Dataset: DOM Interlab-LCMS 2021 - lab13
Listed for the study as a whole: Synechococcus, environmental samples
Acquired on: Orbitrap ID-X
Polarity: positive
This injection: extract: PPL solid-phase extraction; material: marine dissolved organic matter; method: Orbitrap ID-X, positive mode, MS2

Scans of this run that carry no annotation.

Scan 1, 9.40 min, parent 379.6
(227.3,350)
(241.4,443)
(259.4,473)
(269.4,348)
(285.4,405)
(287.4,373)
(301.4,549)
(303.5,379)
(317.5,414)
(319.5,406)
(331.5,372)
(345.5,634)
(347.5,478)
(363.5,1000)
(379.5,898)
(379.6,407)

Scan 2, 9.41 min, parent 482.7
(173.5,367)
(355.5,336)
(369.5,330)
(373.5,364)
(387.6,488)
(397.6,335)
(401.6,317)
(405.6,376)
(415.6,627)
(419.6,315)
(429.6,320)
(429.7,304)
(433.6,456)
(433.6,733)
(433.7,250)
(447.6,1000)
(447.7,479)
(448.6,304)
(465.6,427)
(465.7,859)
(465.7,349)
(466.7,291)
(482.7,186)
(482.7,339)
(482.8,190)

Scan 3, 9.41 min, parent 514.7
(109.2,344)
(181.3,328)
(297.4,292)
(347.5,321)
(371.5,324)
(375.5,356)
(389.5,472)
(407.6,378)
(417.6,362)
(421.6,340)
(421.6,427)
(435.6,311)
(435.6,520)
(449.6,751)
(449.7,516)
(450.6,399)
(463.7,240)
(467.6,583)
(467.7,1000)
(468.7,248)
(475.7,243)
(481.7,726)
(482.7,227)
(499.7,221)
(499.7,301)

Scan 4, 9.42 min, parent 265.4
(55.1,33)
(81.2,180)
(125.2,247)
(145.2,96)
(149.2,592)
(159.3,87)
(173.3,92)
(173.5,83)
(187.3,230)
(191.3,118)
(205.3,607)
(215.3,215)
(233.3,1000)
(247.4,93)
(251.4,113)
(265.4,461)
(265.4,83)

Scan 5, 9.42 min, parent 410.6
(257.4,434)
(275.4,351)
(285.4,460)
(303.4,500)
(317.5,694)
(317.5,350)
(335.5,724)
(345.5,590)
(345.5,559)
(349.5,474)
(363.5,1000)
(363.5,608)
(377.5,747)
(377.6,674)
(395.6,862)
(395.6,534)

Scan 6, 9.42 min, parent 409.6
(285.4,435)
(299.4,428)
(315.5,398)
(327.5,443)
(331.5,498)
(343.5,427)
(347.5,414)
(359.5,411)
(359.5,713)
(361.5,456)
(361.5,642)
(375.6,913)
(377.5,499)
(393.5,433)
(393.6,1000)
(409.6,661)

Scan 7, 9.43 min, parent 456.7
(287.4,280)
(301.4,277)
(329.5,412)
(343.5,324)
(347.5,576)
(361.5,503)
(375.5,489)
(379.6,417)
(389.5,678)
(389.6,266)
(393.6,264)
(407.5,318)
(407.6,1000)
(421.6,822)
(421.6,412)
(439.6,673)
(439.7,176)

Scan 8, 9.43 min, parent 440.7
(313.5,345)
(327.5,283)
(331.4,250)
(331.5,257)
(345.5,319)
(345.5,472)
(359.5,273)
(363.5,302)
(363.5,345)
(373.5,645)
(377.6,277)
(391.5,443)
(391.6,1000)
(405.6,990)
(423.6,544)
(423.6,847)
(440.7,195)

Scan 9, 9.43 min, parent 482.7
(357.5,394)
(357.5,325)
(371.6,312)
(375.5,458)
(385.5,283)
(389.5,460)
(389.6,373)
(403.5,391)
(407.6,388)
(417.6,497)
(417.6,747)
(421.6,303)
(431.6,419)
(435.6,1000)
(435.6,771)
(449.6,620)
(449.7,966)
(450.7,270)
(467.7,688)
(467.7,662)
(468.7,257)

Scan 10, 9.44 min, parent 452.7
(297.4,295)
(325.5,272)
(343.5,344)
(357.5,553)
(371.5,274)
(371.6,272)
(375.6,369)
(385.5,570)
(389.6,431)
(403.5,320)
(403.6,729)
(417.6,829)
(417.6,359)
(421.6,354)
(435.6,364)
(435.6,1000)
(435.7,236)
(452.7,361)
(452.7,503)

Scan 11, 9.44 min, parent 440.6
(313.5,319)
(327.5,305)
(331.4,327)
(331.5,313)
(345.5,296)
(345.5,564)
(363.5,427)
(363.5,409)
(373.5,590)
(377.6,298)
(391.5,537)
(391.6,905)
(405.6,351)
(405.6,1000)
(423.6,554)
(423.6,921)
(440.7,171)

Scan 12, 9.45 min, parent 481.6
(93.2,125)
(105.2,151)
(119.2,165)
(143.2,139)
(179.3,125)
(387.5,128)
(387.6,142)
(405.6,133)
(415.6,206)
(433.6,231)
(433.6,206)
(446.7,103)
(447.6,203)
(447.7,77)
(449.6,124)
(463.7,85)
(464.7,119)
(465.6,153)
(465.7,264)
(481.6,1000)
(481.6,179)
(481.7,298)

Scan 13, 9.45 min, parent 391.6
(149.2,1000)
(167.2,188)
(173.5,243)
(253.4,166)
(271.4,192)
(285.4,189)
(299.4,158)
(313.5,194)
(329.5,180)
(331.5,187)
(357.5,276)
(359.5,190)
(373.5,146)
(373.6,196)
(375.6,321)
(391.5,245)
(391.6,723)
(391.6,294)

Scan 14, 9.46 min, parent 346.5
(61.1,112)
(110.2,268)
(111.2,60)
(128.2,198)
(135.3,75)
(158.2,281)
(159.2,76)
(176.2,1000)
(194.3,718)
(237.4,75)
(251.4,203)
(261.4,415)
(279.4,162)
(287.4,65)
(293.5,287)
(298.5,396)
(328.5,181)
(346.5,685)

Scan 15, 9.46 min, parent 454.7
(327.5,417)
(341.5,370)
(345.5,493)
(345.5,430)
(359.5,361)
(359.5,554)
(369.5,360)
(377.5,582)
(387.5,401)
(387.6,723)
(401.6,361)
(405.6,797)
(405.6,743)
(419.6,495)
(419.6,1000)
(437.6,730)
(437.7,957)
(438.7,216)
(454.7,322)
(454.7,357)

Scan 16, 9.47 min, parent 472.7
(173.5,285)
(317.5,287)
(345.5,398)
(345.5,279)
(363.5,437)
(377.5,430)
(391.5,326)
(391.6,251)
(395.6,394)
(405.6,633)
(405.6,515)
(423.6,1000)
(423.6,366)
(424.6,280)
(437.6,507)
(437.7,451)
(455.6,452)
(455.7,148)

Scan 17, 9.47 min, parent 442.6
(173.5,403)
(257.4,352)
(289.4,403)
(317.5,645)
(331.5,349)
(335.5,463)
(345.5,471)
(349.5,654)
(353.5,364)
(363.5,573)
(367.5,546)
(377.5,963)
(395.5,479)
(395.6,1000)
(409.6,879)
(427.6,549)

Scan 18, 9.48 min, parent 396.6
(241.4,432)
(245.4,290)
(259.4,354)
(287.4,602)
(301.4,747)
(305.4,477)
(319.5,690)
(329.5,466)
(333.5,294)
(333.5,526)
(347.5,942)
(361.5,553)
(361.6,560)
(365.5,475)
(379.6,1000)
(396.6,372)
(396.7,498)

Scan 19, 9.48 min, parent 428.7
(301.4,466)
(315.5,361)
(319.4,276)
(329.5,300)
(333.5,319)
(333.5,585)
(347.5,347)
(351.5,435)
(351.5,295)
(361.5,708)
(379.5,646)
(379.6,1000)
(393.5,342)
(393.6,953)
(411.6,376)
(411.6,610)
(428.7,233)

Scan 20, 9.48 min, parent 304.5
(81.2,233)
(95.2,257)
(107.2,138)
(125.2,168)
(131.2,142)
(139.2,167)
(149.3,115)
(173.3,932)
(191.3,1000)
(209.4,218)
(219.4,200)
(223.4,880)
(237.4,250)
(245.4,117)
(251.4,120)
(269.4,199)
(290.4,219)
(291.4,45)

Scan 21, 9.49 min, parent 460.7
(109.2,254)
(151.2,277)
(273.4,273)
(291.4,327)
(301.4,287)
(305.4,356)
(319.4,386)
(333.5,441)
(351.5,446)
(361.5,406)
(379.5,491)
(393.5,524)
(393.6,333)
(411.6,1000)
(425.6,403)
(443.6,454)
(460.7,490)
(460.7,367)

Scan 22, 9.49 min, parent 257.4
(81.2,189)
(95.2,180)
(105.2,149)
(119.2,251)
(123.2,214)
(133.2,189)
(147.3,621)
(157.3,201)
(165.3,165)
(175.3,417)
(175.3,235)
(193.3,605)
(193.4,177)
(221.4,1000)
(225.4,162)
(239.4,384)

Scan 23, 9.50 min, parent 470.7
(145.2,358)
(343.5,444)
(357.5,306)
(361.5,318)
(371.5,319)
(375.5,353)
(375.6,497)
(385.5,316)
(389.5,395)
(393.6,367)
(403.6,706)
(421.6,552)
(421.6,1000)
(422.6,293)
(435.6,316)
(435.6,675)
(435.7,306)
(453.7,708)
(454.7,203)
(470.4,200)

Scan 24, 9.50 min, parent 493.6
(91.1,97)
(93.2,181)
(105.2,168)
(117.2,155)
(119.2,107)
(125.2,104)
(131.2,112)
(143.2,144)
(145.2,97)
(157.3,101)
(173.5,181)
(211.4,156)
(427.6,94)
(445.6,125)
(458.7,71)
(459.7,234)
(459.7,115)
(475.7,75)
(475.7,66)
(476.7,87)
(477.6,102)
(477.7,226)
(493.6,1000)
(493.7,239)
(493.7,612)
(493.7,149)

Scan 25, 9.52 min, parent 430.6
(125.2,451)
(245.4,458)
(273.4,558)
(287.4,489)
(291.4,454)
(305.4,756)
(323.5,535)
(333.5,464)
(351.5,513)
(365.5,814)
(373.5,506)
(383.6,1000)
(391.6,448)
(401.6,458)
(415.6,655)
(415.6,714)

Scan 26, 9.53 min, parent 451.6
(173.5,231)
(343.5,247)
(357.5,371)
(373.5,214)
(385.5,347)
(389.6,246)
(401.6,212)
(403.5,217)
(403.6,539)
(417.6,221)
(417.6,686)
(419.6,289)
(433.7,167)
(434.6,263)
(434.7,146)
(435.6,392)
(435.6,759)
(451.6,1000)
(451.7,156)

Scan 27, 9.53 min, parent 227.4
(55.1,148)
(67.1,253)
(69.1,71)
(81.2,396)
(91.1,265)
(93.2,349)
(95.2,317)
(97.2,299)
(107.2,429)
(120.1,126)
(121.2,353)
(131.2,283)
(133.2,832)
(149.2,357)
(164.1,62)
(167.3,913)
(173.3,629)
(191.3,369)
(195.3,365)
(209.4,1000)

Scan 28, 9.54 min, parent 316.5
(67.1,126)
(81.2,204)
(119.2,134)
(121.2,112)
(123.2,99)
(139.2,125)
(161.3,112)
(185.3,180)
(187.3,154)
(203.3,339)
(205.4,143)
(221.4,1000)
(231.4,171)
(249.4,409)
(267.4,541)
(299.5,153)

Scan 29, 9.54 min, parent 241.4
(81.2,266)
(93.2,410)
(107.2,374)
(109.2,231)
(116.1,94)
(121.2,350)
(132.1,220)
(135.3,496)
(145.2,481)
(146.8,105)
(149.2,283)
(160.1,110)
(163.3,1000)
(181.3,313)
(191.3,778)
(209.3,393)
(223.4,218)
(227.4,690)
(241.4,235)
(241.5,255)

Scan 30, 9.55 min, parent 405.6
(126.2,121)
(173.5,258)
(262.5,422)
(267.4,143)
(285.4,162)
(327.5,238)
(345.5,164)
(370.6,145)
(371.6,241)
(373.5,144)
(373.5,214)
(374.5,146)
(387.6,226)
(389.5,170)
(389.6,318)
(405.6,521)
(405.6,1000)
